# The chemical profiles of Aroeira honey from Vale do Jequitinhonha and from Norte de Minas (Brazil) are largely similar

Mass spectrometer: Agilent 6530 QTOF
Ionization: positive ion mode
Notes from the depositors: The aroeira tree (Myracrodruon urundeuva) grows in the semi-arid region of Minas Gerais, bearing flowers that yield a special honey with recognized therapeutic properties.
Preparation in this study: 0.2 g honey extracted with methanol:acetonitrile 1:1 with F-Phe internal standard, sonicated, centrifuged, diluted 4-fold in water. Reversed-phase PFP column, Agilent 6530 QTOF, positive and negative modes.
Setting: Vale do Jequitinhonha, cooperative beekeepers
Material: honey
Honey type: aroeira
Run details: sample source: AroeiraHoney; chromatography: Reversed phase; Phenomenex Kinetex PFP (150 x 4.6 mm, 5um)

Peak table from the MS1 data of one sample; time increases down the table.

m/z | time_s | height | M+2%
165.902 | 70 | 1.8e3 | -
508.829 | 70 | 1.4e3 | -
122.096 | 71 | 3.8e3 | -
273.184 | 71 | 2.2e3 | -
393.295 | 71 | 1.9e3 | -
133.065 | 71 | 1.7e3 | -
315.156 | 71 | 1.4e3 | -
195.912 | 71 | 1.3e3 | -
285.220 | 71 | 1.2e3 | -
273.220 | 71 | 1.1e3 | -
124.040 | 71 | 1.1e3 | -
113.060 | 71 | 2.1e3 | -
179.070 | 71 | 2.0e3 | -
105.034 | 71 | 1.3e3 | -
279.159 | 72 | 3.2e3 | -
111.044 | 72 | 2.0e3 | -
109.100 | 72 | 1.8e3 | -
371.316 | 72 | 1.4e3 | -
271.206 | 72 | 1.3e3 | -
203.053 | 73 | 3.6e3 | -
263.238 | 73 | 1.1e3 | -
391.285 | 73 | 4.7e3 | -
122.055 | 73 | 1.9e3 | -
149.907 | 73 | 1.1e3 | -
240.941 | 74 | 1.6e3 | -
115.040 | 74 | 1.6e3 | -
331.320 | 74 | 1.2e3 | -
127.072 | 74 | 1.1e3 | -
145.048 | 75 | 1.2e3 | -
127.039 | 76 | 3.1e3 | -
104.010 | 76 | 1.5e3 | -
149.059 | 77 | 1.9e3 | -
544.418 | 77 | 1.1e3 | -
122.968 | 78 | 1.5e3 | -
381.145 | 79 | 2.8e3 | -
167.033 | 81 | 2.3e3 | -
250.087 | 81 | 1.6e3 | -
419.315 | 82 | 2.0e3 | -
105.033 | 83 | 1.1e3 | -
213.184 | 83 | 1.1e3 | -
